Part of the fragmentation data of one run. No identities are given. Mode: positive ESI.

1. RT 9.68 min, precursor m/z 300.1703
79.0550:5 85.0649:15 91.0530:4 107.0867:7 135.0806:14 145.0632:4 163.0752:100 164.0794:12 201.1274:5 219.1430:4 286.0420:3

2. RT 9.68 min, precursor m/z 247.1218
79.0547:9 81.0712:8 91.0540:10 95.0842:9 105.0695:7 107.0916:7 115.0558:8 117.0691:5 118.0737:4 129.0712:6 131.0843:21 135.0829:6 145.0974:7 148.0811:4 149.0966:7 159.0822:7 163.0738:9 168.0941:5 173.1375:6 177.0883:27 179.0934:4 187.0683:5 187.1011:5 191.1423:6 201.1266:8 219.1382:100 220.1370:12 237.0956:5

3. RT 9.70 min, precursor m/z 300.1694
79.0558:5 85.0653:11 91.0543:5 107.0858:10 117.0680:5 135.0780:12 163.0757:100 164.0795:12 173.1349:4 201.1286:4

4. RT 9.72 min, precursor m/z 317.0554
107.0830:11 153.0190:22 161.0887:12 165.1890:13 229.0381:26 246.0560:16 274.0462:14 302.0456:100

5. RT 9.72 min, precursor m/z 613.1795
119.0824:6 135.0356:4 140.1026:4 147.0823:11 149.0950:12 167.1044:6 199.1330:5 233.1222:4 261.1121:50 263.1216:5 271.0604:100 272.0601:11 273.0624:6 279.1271:10 285.0950:5 307.1152:43 307.2362:5 308.1221:9 325.1244:18 326.1341:9 343.1420:42 344.1508:7 394.4464:5 487.2903:4

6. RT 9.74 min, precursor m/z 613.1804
119.0870:6 121.1029:4 133.1009:3 147.0844:5 149.0952:16 161.0934:4 167.1066:3 243.1096:4 261.1100:53 262.1133:19 263.1154:3 271.0593:100 272.0575:22 273.0620:6 279.1185:14 280.1208:3 285.0714:5 307.1151:48 308.1214:10 325.1256:16 326.1291:4 343.1367:37 344.1399:8

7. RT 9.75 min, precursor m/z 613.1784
119.0864:7 133.0653:3 147.0783:10 149.0976:18 150.0995:3 167.1045:4 243.0978:4 261.1142:40 262.1113:9 271.0583:100 272.0607:16 279.1218:15 285.0708:4 307.1174:46 308.1211:5 325.1278:17 326.1329:4 343.1389:45 344.1342:8

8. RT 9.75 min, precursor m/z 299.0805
79.0527:10 81.0682:9 85.0636:13 91.0532:10 94.0423:12 103.0725:11 107.0481:11 107.0814:14 121.0651:9 147.0791:10 161.0654:10 163.0752:100 164.0811:11 165.1259:22 181.0920:9 219.1319:17 238.0609:64 239.0645:18 255.0666:10 256.0717:17 265.0534:23 266.0530:51 267.0619:18 283.0597:93 284.0661:33 285.0589:11 286.0453:36 286.1114:12

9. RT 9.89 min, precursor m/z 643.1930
81.0332:4 119.0835:7 147.0834:12 149.0994:9 150.0965:4 161.0927:4 201.0677:5 238.0453:4 243.1006:4 261.1109:51 262.1240:9 279.1151:15 301.0689:100 302.0725:16 307.1194:43 308.1155:18 325.1302:9 326.1382:4 343.1370:54 344.1388:15 344.2045:4 345.1637:4 417.0991:6 470.7207:4

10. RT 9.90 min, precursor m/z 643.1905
119.0838:11 141.0347:3 147.0808:9 149.0966:12 167.1056:6 205.1164:4 221.1498:4 239.0858:3 261.1132:40 261.7327:3 262.1134:5 263.1310:3 279.1172:12 289.1097:4 301.0692:100 302.0832:15 307.1173:50 308.1266:7 325.1330:17 326.1042:4 343.1388:60 344.1304:10 345.1468:4 467.8770:4 625.2570:3

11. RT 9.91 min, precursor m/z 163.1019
65.0396:6 77.0412:15 79.0558:19 81.0724:8 89.0363:6 91.0547:27 93.0720:13 95.0475:5 105.0695:5 107.0487:100 107.0925:7 108.0541:10 115.0523:10 119.0822:5 135.0756:7 147.1225:5

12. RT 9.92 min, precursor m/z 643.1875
79.0478:3 119.0844:4 149.0986:14 159.1392:3 161.0905:4 169.1200:4 223.0654:5 233.1217:4 261.1121:31 262.1029:5 279.1161:9 280.1183:4 289.1228:3 301.0691:100 302.0701:27 303.0843:3 307.1190:46 308.1164:5 324.1371:4 325.1263:19 343.1383:49 344.1462:11 508.2314:3

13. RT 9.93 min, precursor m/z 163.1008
65.0397:5 77.0390:17 79.0539:12 81.0699:8 91.0526:9 93.0734:5 95.0521:4 95.0847:4 105.0693:9 107.0491:100 108.0559:6 115.0555:6

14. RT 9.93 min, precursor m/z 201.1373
67.0540:8 69.0697:37 79.0545:14 81.0700:100 82.0803:7 85.0684:8 89.9371:5 93.0738:8 95.0862:67 96.0865:5 99.0800:6 105.0693:19 107.0875:8 109.0670:6 109.0995:11 119.0831:5 137.1337:29 138.1342:9 141.0947:6 142.0953:5 147.1280:7 155.1447:9

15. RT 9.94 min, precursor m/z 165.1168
67.0515:10 77.0381:6 79.0538:16 81.0701:12 91.0569:20 93.0694:7 95.0848:5 105.0674:23 107.0490:100 108.0535:21 119.0858:13

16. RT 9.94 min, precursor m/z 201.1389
67.0547:9 69.0707:14 79.0550:8 81.0688:100 85.0658:7 95.0858:70 96.0886:9 99.0775:4 105.0694:11 107.0847:5 109.0988:8 119.0897:4 121.0986:5 137.1327:22 138.1336:4 147.1166:5 155.1432:8

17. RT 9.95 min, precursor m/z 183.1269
57.0706:4 67.0528:13 69.0689:25 79.0533:13 81.0696:100 82.0744:8 83.0105:3 85.0659:6 93.0641:7 95.0847:58 96.0876:8 101.0230:10 105.0684:12 107.0822:5 107.1105:3 109.1013:12 110.1090:5 123.1156:4 137.1356:25

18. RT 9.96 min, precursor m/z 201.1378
67.0556:10 69.0696:19 79.0544:8 81.0693:100 82.0728:7 85.0648:9 93.0719:4 95.0851:76 96.0897:5 99.0805:4 105.0691:10 107.0883:5 109.1007:11 119.0863:3 137.1325:32 147.1190:4 155.1451:3

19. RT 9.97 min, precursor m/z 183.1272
67.0552:11 69.0693:12 70.0717:3 79.0544:14 81.0698:100 82.0739:4 83.0147:3 93.0649:3 95.0858:78 96.0956:4 101.0220:5 105.0706:4 107.0845:4 109.0635:4 109.1016:7 137.1320:18 147.1174:4

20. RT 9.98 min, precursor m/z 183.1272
67.0533:22 69.0687:31 73.0263:5 79.0548:7 81.0700:98 82.0720:6 83.0101:12 95.0855:100 96.0887:10 101.0251:9 105.0697:10 107.0848:4 109.0997:15 123.1154:3 137.1299:17

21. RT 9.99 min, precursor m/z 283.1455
57.0714:5 81.0701:5 85.0637:36 93.0702:3 95.0452:3 99.0154:3 101.0228:55 102.0256:4 105.0344:4 109.0632:5 121.0689:5 135.0789:9 147.1132:6 165.0908:6 165.1306:7 185.0805:100 186.0798:13 187.0827:3 205.1244:4

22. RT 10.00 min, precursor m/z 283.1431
79.0541:6 81.0709:4 83.0090:5 85.0649:44 95.0868:3 101.0229:73 107.0860:6 135.0838:5 137.1311:4 147.1114:4 153.0933:6 159.0934:4 163.0731:3 164.0883:3 165.0914:8 165.1281:11 166.1298:3 177.1240:3 181.0828:4 183.0607:3 185.0798:100 186.0829:11

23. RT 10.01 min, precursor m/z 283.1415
81.0691:3 85.0640:34 93.0684:3 101.0234:68 102.0282:6 119.0834:5 135.0803:5 147.1164:3 163.0779:4 165.1257:5 185.0785:100 186.0844:11

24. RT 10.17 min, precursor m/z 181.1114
69.0307:13 77.0371:16 79.0532:33 81.0694:25 91.0532:41 93.0693:47 95.0854:42 97.0659:9 105.0687:27 107.0844:100 108.0913:8 109.0639:6 109.1007:16 111.0449:8 111.0805:8 119.0852:21 120.0953:6 121.0655:20 121.0992:48 122.1028:9 123.0847:6 130.0803:6 135.1173:43 136.1212:7 139.0724:7 145.1006:14 153.1333:9 163.1112:22

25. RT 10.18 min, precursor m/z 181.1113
67.0565:7 69.0323:7 69.0696:12 77.0422:8 79.0554:33 81.0673:22 91.0538:33 93.0698:77 94.0729:6 95.0486:6 95.0852:51 97.0695:18 105.0704:25 106.0740:8 107.0518:7 107.0848:100 108.0901:9 111.0415:8 119.0831:27 120.0956:9 121.0590:14 121.1018:46 125.0587:9 135.1160:48 139.0719:10 145.1006:21 147.0752:6 163.1116:23

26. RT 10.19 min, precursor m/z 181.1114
67.0550:11 69.0697:17 77.0362:14 79.0539:26 81.0702:45 91.0537:40 93.0702:76 94.0730:7 95.0855:31 96.0888:6 97.0637:10 105.0703:34 107.0477:11 107.0853:100 108.0868:17 111.0483:7 119.0842:21 120.0937:7 121.0653:15 121.1011:56 123.0777:8 125.0592:8 130.0792:6 135.0849:9 135.1154:76 139.0709:11 145.0983:14 163.1152:27

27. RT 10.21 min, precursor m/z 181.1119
59.0489:11 67.0522:10 69.0361:6 69.0745:12 77.0399:13 79.0537:42 81.0687:26 83.0448:10 91.0532:33 93.0692:92 95.0865:22 97.0684:11 103.0561:6 105.0693:33 107.0847:100 111.0473:9 111.0808:7 119.0850:18 121.0660:22 121.1015:49 121.1530:6 122.1078:9 135.1171:69 135.1744:7 136.1136:8 139.0736:24 145.0977:17 163.1159:29

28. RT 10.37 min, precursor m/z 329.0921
85.0663:3 91.0536:71 92.0574:8 123.0352:3 133.0936:3 167.0336:52 167.9364:4 168.0389:12 213.0924:68 214.1011:8 215.1040:4 226.0645:7 227.0735:5 241.0871:100 242.0896:19 269.0847:30 270.0892:8 287.0949:14 288.0940:6 316.0772:3

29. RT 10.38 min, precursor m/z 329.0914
91.0539:65 92.0563:6 167.0345:44 168.0388:3 213.0911:63 214.0939:7 226.0652:7 241.0860:100 242.0892:12 243.0936:3 269.0804:32 270.0849:6 287.0910:10 288.0924:4

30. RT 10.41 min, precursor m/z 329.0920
91.0545:61 92.0581:4 167.0340:40 168.0383:3 213.0909:59 214.0964:8 226.0616:7 241.0854:100 242.0880:14 269.0805:28 270.0835:6 287.0915:9

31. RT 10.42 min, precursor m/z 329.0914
91.0542:58 92.0570:5 167.0335:38 168.0359:3 213.0903:62 214.0947:8 226.0640:7 241.0854:100 242.0884:14 269.0799:31 270.0846:6 287.0901:11

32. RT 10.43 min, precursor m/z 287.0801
91.0534:4 242.0581:6 269.0446:18 270.0508:70 271.0541:22 272.0600:3 285.0749:100 287.0769:6

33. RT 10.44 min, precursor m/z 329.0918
91.0541:59 92.0578:5 167.0340:38 213.0908:61 214.0946:6 226.0624:8 241.0854:100 242.0881:16 269.0805:29 270.0828:5 287.0922:11

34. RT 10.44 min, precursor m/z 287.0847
91.0537:8 213.0924:3 242.0585:6 269.0456:16 270.0512:67 271.0534:22 285.0746:100 287.0811:6

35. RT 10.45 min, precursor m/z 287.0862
91.0537:7 242.0546:6 269.0450:18 270.0506:79 271.0546:27 272.0578:5 285.0741:100

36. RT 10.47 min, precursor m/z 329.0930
91.0542:64 92.0570:4 167.0336:46 168.0393:4 213.0912:62 214.0940:7 226.0607:11 241.0858:100 242.0895:16 269.0809:33 270.0833:4 287.0924:12

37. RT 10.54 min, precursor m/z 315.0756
69.0320:14 71.0485:18 81.0674:28 85.0668:26 93.0683:16 95.0863:13 105.0710:20 106.0795:19 107.0841:21 121.0640:18 135.1193:16 137.0964:13 149.0753:13 151.0390:21 159.1343:13 177.0542:13 179.0315:19 191.1140:22 219.1761:13 272.0713:13 273.0717:21 299.0560:22 300.0641:100 301.0706:36

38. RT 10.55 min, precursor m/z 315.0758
85.0637:21 93.0718:20 95.0873:9 107.0494:11 107.0863:8 131.0838:10 133.0659:11 135.0491:8 145.1000:18 151.0395:14 163.1292:8 165.1287:11 177.0508:11 193.0441:8 217.0860:9 269.0421:9 299.0540:36 300.0636:100 301.0694:30

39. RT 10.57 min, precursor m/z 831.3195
147.0641:5 163.0419:8 165.1298:9 166.7989:4 325.0866:26 339.1096:5 360.1894:5 361.2002:100 362.1984:26 362.3135:6 685.3321:4

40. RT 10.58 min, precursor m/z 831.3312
163.0386:6 165.1317:18 309.0945:7 325.0875:20 343.1956:5 361.1992:100 362.2074:18 507.3361:5

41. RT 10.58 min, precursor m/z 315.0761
67.0593:9 81.0667:15 85.0663:16 91.0545:9 93.0715:16 95.0840:22 105.0765:12 109.0646:13 123.1194:10 125.0296:15 137.1006:9 141.1260:11 151.0363:11 191.0698:10 225.0771:12 233.2204:9 261.2270:10 272.0703:13 274.1513:10 299.0553:32 300.0628:100 300.1413:10 301.0699:28

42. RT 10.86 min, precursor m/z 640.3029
99.0443:100 100.0477:11 231.1221:9 419.1847:5 640.3071:13

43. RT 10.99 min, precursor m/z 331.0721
121.0705:36 139.0762:27 162.0234:19 163.1103:18 194.0423:20 230.0762:18 269.0156:21 271.0753:20 275.1096:18 298.0349:17 299.0409:50 315.0557:100 316.0662:69 317.2281:18

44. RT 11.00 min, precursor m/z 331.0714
85.0586:25 91.0512:21 95.1002:22 121.0651:33 153.0170:35 154.0242:24 165.0651:22 165.1201:26 271.0631:41 275.1155:26 287.0504:57 287.1470:23 298.0421:50 299.0501:64 300.0455:23 314.0270:21 315.0508:100 316.0581:98

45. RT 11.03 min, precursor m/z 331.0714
85.0650:25 121.1071:16 137.0605:18 139.0370:20 165.0814:20 175.0784:17 270.0785:19 271.0583:18 277.2126:17 287.0515:18 287.0945:18 298.0623:18 300.0574:52 301.0808:17 315.0532:100 316.0572:67 317.0619:22

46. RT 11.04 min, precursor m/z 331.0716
93.0749:36 121.1300:25 139.0377:35 139.0655:49 149.1046:28 194.0029:40 213.0899:25 269.1148:25 279.1149:24 286.0434:30 287.0534:39 288.0701:28 298.0438:36 315.0519:100 316.0594:93

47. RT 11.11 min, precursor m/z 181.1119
77.0395:14 79.0534:13 91.0533:43 93.0698:100 94.0729:7 105.0483:6 105.0713:14 107.0855:44 117.0795:5 119.0842:12 121.1034:8 135.1192:36 136.1412:5 163.1124:20

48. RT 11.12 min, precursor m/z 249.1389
67.0545:6 79.0545:5 81.0690:15 85.0273:5 91.0541:10 93.0687:11 95.0134:100 95.0872:6 96.0167:6 105.0325:4 105.0710:7 107.0499:6 107.0866:6 109.1043:3 117.0700:5 119.0854:16 131.0876:4 133.1010:4 135.1182:3 137.0932:6 143.0865:3 145.1024:5 147.0829:5 147.1114:4 161.0967:5 163.1083:3 189.0941:3 192.0769:5

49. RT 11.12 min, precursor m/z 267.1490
67.0539:12 79.0531:15 81.0695:100 85.0276:23 91.0547:24 93.0696:29 95.0111:21 95.0489:10 95.0859:29 105.0723:22 107.0846:19 109.0639:20 109.0977:13 119.0856:51 131.0842:10 133.1021:26 135.1151:14 137.0966:37 137.1327:23 139.0385:15 145.1003:17 147.0797:35 147.1102:10 159.1146:11 161.0970:20 161.1331:20 163.1118:18 189.0901:13

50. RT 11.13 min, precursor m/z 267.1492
79.0540:15 81.0705:100 85.0271:37 91.0532:25 93.0708:32 95.0124:16 95.0489:11 95.0857:36 105.0694:31 107.0867:21 109.0646:23 109.1004:23 119.0861:57 133.1002:33 135.1166:13 137.0961:61 137.1291:26 139.0377:20 143.0853:13 145.1010:14 147.0798:45 147.1124:16 161.0958:25 161.1287:22 163.1112:28 165.0896:11 185.1252:11 189.0898:24

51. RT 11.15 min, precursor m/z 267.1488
81.0703:100 85.0281:31 91.0537:23 93.0707:30 95.0116:18 95.0858:37 105.0695:36 107.0847:18 109.0646:16 109.1011:18 113.0225:14 119.0859:67 120.0866:13 133.1017:20 135.1166:25 137.0973:43 137.1308:23 139.0396:14 143.0857:15 145.1012:13 147.0824:41 161.0963:44 161.1286:22 163.1124:25 165.0907:14 175.0774:14 189.0915:16 193.0868:13

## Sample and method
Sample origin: Eremophila alternifolia
MS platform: micrOTOF-Q II
Run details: phylogenetic clade: ag; material: leaf extract; setting: eremean
Data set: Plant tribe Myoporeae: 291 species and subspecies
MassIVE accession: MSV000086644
